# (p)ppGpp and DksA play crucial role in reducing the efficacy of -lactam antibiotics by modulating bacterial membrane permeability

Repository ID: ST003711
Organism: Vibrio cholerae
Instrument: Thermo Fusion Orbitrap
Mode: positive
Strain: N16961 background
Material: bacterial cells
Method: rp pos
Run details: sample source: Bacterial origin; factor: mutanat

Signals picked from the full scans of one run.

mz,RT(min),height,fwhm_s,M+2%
215.1046,9.23,1.3e4,27,-
187.1118,9.23,1.3e4,7,-
255.0992,9.23,1.0e4,11,-
197.1536,9.26,4.4e4,20,-
489.2308,9.26,3.3e4,7,-
300.2170,9.26,2.9e4,9,-
121.1013,9.26,1.8e4,14,-
299.1246,9.26,1.6e4,14,-
223.1691,9.26,1.4e4,11,-
137.0962,9.26,1.2e4,92,-
241.1799,9.26,1.1e4,12,-
235.1303,9.26,1.1e4,32,-
229.1799,9.26,1.0e4,39,-
303.1203,9.26,1.0e4,18,-
185.0809,9.26,8.8e3,14,-
237.1825,9.26,7.3e3,126,-
242.1751,9.29,4.4e4,5,-
253.0835,9.29,4.1e4,7,-
261.1460,9.29,3.7e4,11,-
279.0934,9.29,2.8e4,14,-
504.3063,9.29,2.8e4,23,-
163.0795,9.29,2.3e4,154,-
185.0961,9.29,2.0e4,9,-
201.1485,9.29,1.3e4,55,-
251.1646,9.29,8.4e3,16,-
245.1148,9.32,3.8e4,7,-
217.1199,9.32,3.7e4,7,-
393.2975,9.32,2.8e4,18,-
207.1369,9.32,9.5e3,44,-
353.2664,9.32,7.8e3,18,-
231.1355,9.32,7.3e3,18,-
478.3683,9.32,6.6e3,7,-
349.1810,9.32,6.6e3,20,-
177.1274,9.35,2.9e4,9,-
205.1224,9.35,1.9e4,9,-
122.9295,9.35,7.8e3,87,-
289.1411,9.38,4.2e4,7,-
267.1594,9.38,2.9e4,7,-
307.1907,9.38,1.6e4,51,-
207.1378,9.38,1.4e4,35,-
372.3190,9.38,1.4e4,67,-
225.1841,9.38,7.9e3,30,-
217.1588,9.38,7.8e3,14,-
467.1592,9.41,1.6e4,14,-
174.1278,9.41,1.1e4,37,-
189.1272,9.41,6.8e3,26,-
225.1485,9.44,4.0e4,16,-
131.9614,9.44,1.1e4,124,-
553.3712,9.44,9.2e3,7,-
257.1148,9.50,3.8e4,11,-
236.1856,9.50,3.8e4,5,-
235.1331,9.50,3.2e4,12,-
87.0442,9.50,3.1e4,7,-
167.1431,9.50,1.6e4,60,-
183.1380,9.50,1.5e4,44,-
393.1891,9.50,1.4e4,12,-
341.3163,9.53,3.8e4,5,-
225.1487,9.53,2.4e4,7,-
165.1274,9.53,2.1e4,26,-
270.2792,9.53,1.4e4,7,-
332.2796,9.53,1.3e4,11,-
165.0910,9.53,7.3e3,12,-
175.1118,9.56,4.5e4,12,-
255.0588,9.56,3.0e4,11,-
263.0562,9.56,2.1e4,16,-
237.1853,9.56,1.9e4,7,-
239.1251,9.56,1.6e4,12,-
151.0452,9.56,1.3e4,177,-
120.9806,9.56,1.2e4,19,-
140.0319,9.56,9.5e3,12,-
441.2976,9.59,3.6e4,14,-
393.2974,9.59,3.1e4,9,-
284.2277,9.59,3.1e4,80,-
227.2006,9.59,2.3e4,62,-
325.2713,9.59,2.2e4,11,-
478.3678,9.59,2.2e4,14,-
379.2819,9.59,1.9e4,14,-
371.1628,9.59,1.6e4,42,-
219.1381,9.59,1.4e4,21,-
277.0719,9.59,1.4e4,11,-
147.1200,9.59,1.3e4,37,-
175.0358,9.59,9.7e3,11,-
496.4209,9.59,8.2e3,7,-
302.1445,9.59,7.2e3,11,-
259.1305,9.62,2.0e4,5,-
141.0911,9.62,1.5e4,16,-
303.2895,9.62,1.4e4,12,-
203.1407,9.67,4.4e4,7,-
135.0805,9.67,3.3e4,14,-
237.1489,9.67,2.3e4,9,-
189.1274,9.67,1.7e4,30,-
347.1846,9.67,1.4e4,12,-
221.1173,9.70,2.7e4,9,-
207.1377,9.70,1.6e4,12,-
237.1458,9.73,2.7e4,11,-
823.4244,9.73,1.4e4,18,-
162.9737,9.73,1.1e4,113,-
295.1515,9.76,1.5e4,11,-
275.1616,9.76,1.2e4,12,-
113.0962,9.76,8.2e3,19,-
413.2663,9.79,2.4e4,66,-
242.2478,9.79,2.2e4,14,-
168.9801,9.79,2.0e4,135,-
213.1250,9.79,1.9e4,7,-
678.4703,9.79,1.2e4,30,-
321.2060,9.79,9.0e3,37,-
775.4210,9.82,2.8e4,46,-
314.3054,9.82,2.1e4,9,-
187.1117,9.82,1.7e4,16,-
437.3110,9.82,1.7e4,12,-
234.0972,9.82,1.5e4,83,-
349.1810,9.82,1.4e4,57,-
175.9852,9.82,1.0e4,101,-
791.4807,9.82,9.9e3,19,-
191.1430,9.85,2.7e4,12,-
639.9461,9.85,1.6e4,14,-
229.1799,9.85,1.1e4,27,-
253.1409,9.88,2.8e4,9,-
314.3418,9.88,1.9e4,9,-
615.4551,9.88,9.8e3,14,-
90.0551,9.88,8.6e3,12,-
120.9808,9.88,8.5e3,12,-
150.1125,9.91,3.4e4,110,-
162.9913,9.91,2.1e4,21,-
337.0750,9.91,2.1e4,14,-
617.9331,9.91,1.8e4,16,-
395.3131,9.91,1.4e4,12,-
263.1622,9.91,1.3e4,14,-
329.1721,9.91,1.2e4,11,-
763.4498,9.91,1.2e4,39,-
793.4966,9.91,9.2e3,12,-
489.3399,9.91,9.1e3,9,-
331.1878,9.94,3.9e4,7,-
723.5074,9.94,2.8e4,46,-
693.4702,9.94,2.6e4,44,-
225.1851,9.94,1.8e4,28,-
623.5356,9.94,1.8e4,34,-
325.2713,9.94,1.6e4,9,-
533.3660,9.94,1.2e4,9,-
902.5156,9.94,1.1e4,19,-
191.1794,9.94,9.8e3,14,-
267.1566,9.97,4.1e4,14,-
371.3267,9.97,3.2e4,7,-
289.1410,9.97,2.9e4,11,-
209.1536,9.97,2.8e4,12,-
320.3160,9.97,1.7e4,39,-
335.2192,9.97,1.5e4,16,-
272.2041,9.97,1.5e4,35,-
710.4966,9.97,1.4e4,51,-
776.4238,9.97,1.1e4,37,-
285.1850,9.97,8.2e3,18,-
353.2664,9.97,7.6e3,9,-
221.1172,10.00,4.2e4,12,-
247.1693,10.00,2.0e4,18,-
312.1966,10.00,1.7e4,32,-
621.4187,10.00,1.3e4,7,-
292.1981,10.00,1.0e4,12,-
593.4420,10.00,1.0e4,14,-
209.1900,10.00,9.7e3,16,-
745.4887,10.03,3.9e4,57,-
257.1511,10.03,3.6e4,9,-
300.2896,10.03,3.5e4,11,-
381.2612,10.03,3.5e4,7,-
457.3497,10.03,2.7e4,7,-
369.2974,10.03,2.6e4,7,-
413.3244,10.03,2.5e4,7,-
711.4768,10.03,1.3e4,30,-
715.4521,10.06,4.3e4,37,-
759.4477,10.06,4.1e4,44,-
747.5173,10.06,3.8e4,51,-
576.5069,10.06,2.9e4,57,-
742.4713,10.06,2.8e4,50,-
595.9198,10.06,2.2e4,16,-
501.3760,10.06,1.9e4,7,-
216.1440,10.06,1.7e4,9,-
552.5074,10.06,1.5e4,27,-
729.4869,10.06,1.4e4,21,-
598.3978,10.06,1.3e4,12,-
363.7229,10.06,1.2e4,12,-
540.5351,10.06,1.2e4,18,-
694.4736,10.06,1.1e4,25,-
202.0331,10.06,9.9e3,39,-
219.1743,10.09,4.5e4,27,-
342.3730,10.09,4.4e4,11,-
233.1538,10.09,2.8e4,9,-
573.9068,10.09,2.5e4,14,-
425.2494,10.09,1.9e4,9,-
576.3841,10.09,1.7e4,11,-
605.5507,10.09,1.6e4,43,-
674.4846,10.09,1.5e4,44,-
503.3555,10.09,1.1e4,7,-
121.0165,10.09,1.0e4,193,-
237.1851,10.12,3.3e4,11,-
762.5021,10.12,2.8e4,32,-
695.4621,10.12,1.6e4,41,-
144.0656,10.12,1.5e4,64,-
281.1722,10.15,4.4e4,11,-
538.3981,10.15,4.2e4,55,-
728.4835,10.15,3.1e4,25,-
259.1904,10.15,2.9e4,11,-
242.2478,10.15,2.2e4,7,-
549.4157,10.15,1.9e4,9,-
656.4262,10.15,1.7e4,35,-
571.4291,10.15,1.3e4,12,-
259.2056,10.15,1.3e4,14,-
341.2662,10.15,1.3e4,48,-
735.4746,10.15,1.2e4,25,-
191.9721,10.15,9.8e3,44,-
313.1987,10.15,9.2e3,51,-
259.0664,10.15,9.1e3,16,-
281.0484,10.15,8.9e3,9,-
769.4992,10.18,4.2e4,55,-
265.1772,10.18,3.9e4,7,-
673.4810,10.18,3.9e4,46,-
551.8938,10.18,3.0e4,14,-
768.5508,10.18,1.6e4,48,-
554.3714,10.18,1.5e4,14,-
392.2878,10.18,8.4e3,21,-
513.3187,10.21,3.6e4,11,-
217.1587,10.21,3.5e4,11,-
495.3080,10.21,2.0e4,11,-
535.3006,10.21,2.0e4,9,-
317.2115,10.21,1.6e4,19,-
206.1023,10.21,1.3e4,76,-
261.1852,10.21,1.3e4,16,-
442.3010,10.21,1.2e4,50,-
412.3786,10.23,4.3e4,12,-
207.1743,10.23,4.3e4,39,-
529.8806,10.23,3.9e4,11,-
181.0495,10.23,3.0e4,7,-
532.3583,10.23,1.8e4,12,-
434.3606,10.23,1.7e4,11,-
214.2165,10.23,1.6e4,11,-
527.4030,10.23,1.4e4,9,-
273.1852,10.23,1.0e4,19,-
127.0754,10.23,9.5e3,18,-
312.2615,10.23,9.3e3,11,-
303.1956,10.26,1.1e4,57,-
372.7278,10.26,9.6e3,9,-
766.5590,10.29,3.9e4,35,-
195.1743,10.29,3.8e4,9,-
507.8675,10.29,3.2e4,14,-
307.2269,10.29,3.1e4,7,-
764.5434,10.29,2.9e4,28,-
596.5979,10.29,2.7e4,50,-
495.4408,10.29,2.5e4,32,-
794.5180,10.29,2.3e4,19,-
389.1118,10.29,2.1e4,7,-
411.0938,10.29,1.8e4,7,-
510.3454,10.29,1.7e4,12,-
522.5972,10.29,1.7e4,39,-
297.0825,10.29,1.6e4,39,-
797.5304,10.29,1.5e4,48,-
257.1900,10.29,1.2e4,37,-
661.4797,10.29,1.2e4,41,-
505.3898,10.29,1.1e4,7,-
749.5328,10.32,4.1e4,58,-
417.1394,10.32,4.1e4,9,-
401.1670,10.32,3.0e4,11,-
289.2163,10.32,2.1e4,25,-
539.2617,10.32,2.1e4,7,-
551.5044,10.32,2.0e4,32,-
737.5148,10.32,1.8e4,57,-
475.2971,10.32,1.8e4,9,-
603.5348,10.32,1.5e4,58,-
385.1896,10.32,1.3e4,7,-
247.2268,10.32,1.3e4,14,-
275.2370,10.32,1.2e4,19,-
269.2114,10.35,4.0e4,9,-
357.2611,10.35,3.2e4,7,-
253.2156,10.35,3.1e4,23,-
485.8543,10.35,2.6e4,11,-
313.2347,10.35,2.3e4,16,-
295.2254,10.35,1.8e4,16,-
488.3320,10.35,1.5e4,9,-
387.2342,10.35,1.4e4,32,-
483.3767,10.35,1.1e4,9,-
465.3914,10.35,8.3e3,11,-
445.3137,10.38,3.7e4,9,-
401.2875,10.38,3.6e4,9,-
533.3663,10.38,3.1e4,9,-
678.5078,10.38,2.9e4,30,-
516.4164,10.38,2.8e4,50,-
440.3584,10.38,2.6e4,9,-
396.3324,10.38,2.3e4,7,-
646.4527,10.38,2.0e4,27,-
335.2790,10.38,1.6e4,7,-
325.1772,10.38,1.4e4,16,-
267.0327,10.38,1.3e4,73,-
689.4367,10.38,1.1e4,23,-
736.5120,10.41,4.3e4,53,-
616.4633,10.41,4.1e4,7,-
572.4369,10.41,3.8e4,7,-
660.4894,10.41,3.6e4,5,-
484.3846,10.41,3.6e4,9,-
577.3924,10.41,3.6e4,9,-
528.4109,10.41,3.3e4,9,-
734.4708,10.41,3.2e4,18,-
732.5549,10.41,2.8e4,42,-
665.4450,10.41,2.8e4,7,-
489.3402,10.41,2.7e4,9,-
621.4184,10.41,2.4e4,9,-
463.8412,10.41,2.1e4,11,-
473.8180,10.41,2.0e4,7,-
792.5733,10.41,1.4e4,21,-
790.4313,10.41,1.3e4,21,-
273.2424,10.41,1.3e4,14,-
597.6012,10.41,1.3e4,57,-
775.5488,10.41,1.1e4,44,-
175.9852,10.41,9.2e3,34,-
427.3782,10.44,4.0e4,23,-
530.3851,10.44,3.6e4,21,-
395.2404,10.44,3.2e4,12,-
315.1943,10.44,3.0e4,12,-
652.4550,10.44,2.3e4,11,-
466.5345,10.44,2.1e4,23,-
390.2848,10.44,1.8e4,7,-
702.4684,10.44,1.7e4,16,-
667.4312,10.44,1.7e4,28,-
386.7325,10.47,3.9e4,37,-
312.3625,10.47,3.9e4,9,-
645.4490,10.47,3.7e4,34,-
449.3602,10.47,2.6e4,21,-
649.5515,10.47,2.2e4,21,-
282.2792,10.47,1.9e4,14,-
393.2975,10.47,1.8e4,35,-
277.2165,10.47,1.6e4,34,-
444.4049,10.47,1.3e4,19,-
726.4678,10.47,1.3e4,9,-
538.5385,10.47,1.3e4,30,-
731.4817,10.47,1.2e4,16,-
565.5667,10.47,1.2e4,53,-
379.7496,10.47,9.6e3,27,-
399.3473,10.47,8.8e3,11,-
284.3312,10.50,3.5e4,7,-
709.4792,10.50,2.2e4,32,-
723.4936,10.50,1.6e4,7,-
421.3291,10.50,1.1e4,12,-
722.1668,10.50,1.0e4,19,-
429.4051,10.53,4.2e4,11,-
245.6157,10.53,3.9e4,11,-
517.4208,10.53,2.2e4,9,-
457.4364,10.53,2.2e4,11,-
903.5470,10.53,2.1e4,11,-
337.2350,10.53,1.7e4,11,-
422.3031,10.53,1.6e4,7,-
279.2319,10.53,1.4e4,32,-
582.5089,10.53,1.1e4,12,-
391.7540,10.53,1.1e4,14,-
287.2006,10.56,3.6e4,14,-
395.2768,10.56,3.5e4,14,-
590.3651,10.56,1.7e4,11,-
414.4304,10.56,1.5e4,12,-
135.1169,10.56,8.8e3,21,-
281.0485,10.56,7.1e3,27,-
447.3471,10.59,4.0e4,16,-
554.5505,10.59,3.3e4,19,-
319.2242,10.59,3.3e4,11,-
469.3288,10.59,2.6e4,12,-
563.4649,10.59,1.6e4,18,-
559.5172,10.59,1.5e4,28,-
330.2099,10.59,1.4e4,9,-
587.4648,10.59,1.3e4,28,-
506.8663,10.59,1.2e4,9,-
431.1557,10.62,3.6e4,12,-
537.5353,10.62,3.1e4,37,-
385.2034,10.62,2.7e4,5,-
415.1832,10.62,2.6e4,14,-
553.3896,10.65,2.7e4,12,-
998.6497,10.65,2.3e4,14,-
786.4354,10.65,1.9e4,9,-
558.5091,10.65,1.2e4,43,-
824.5219,10.65,1.0e4,21,-
107.0704,10.65,8.8e3,59,-
531.4079,10.68,3.5e4,16,-
253.2164,10.68,2.5e4,9,-
650.4761,10.68,2.0e4,20,-
245.0507,10.68,1.6e4,147,-
693.4554,10.68,1.3e4,7,-
425.3628,10.68,8.9e3,14,-
223.0637,10.68,8.2e3,16,-
97.1013,10.68,8.2e3,27,-
467.2766,10.68,7.3e3,9,-
307.1904,10.71,3.6e4,9,-
329.1724,10.71,3.2e4,7,-
312.3261,10.71,2.8e4,9,-
521.3815,10.71,2.0e4,16,-
710.9909,10.71,1.4e4,34,-
386.3265,10.71,9.0e3,7,-
403.1277,10.71,8.9e3,23,-
319.2844,10.74,3.8e4,9,-
421.2231,10.74,2.4e4,7,-
516.4260,10.74,2.2e4,12,-
355.2843,10.74,1.8e4,30,-
716.4568,10.74,8.5e3,11,-
381.2978,10.74,7.2e3,12,-
696.4726,10.77,4.4e4,21,-
371.7089,10.77,1.9e4,18,-
323.2193,10.77,1.8e4,7,-
668.6564,10.77,1.4e4,41,-
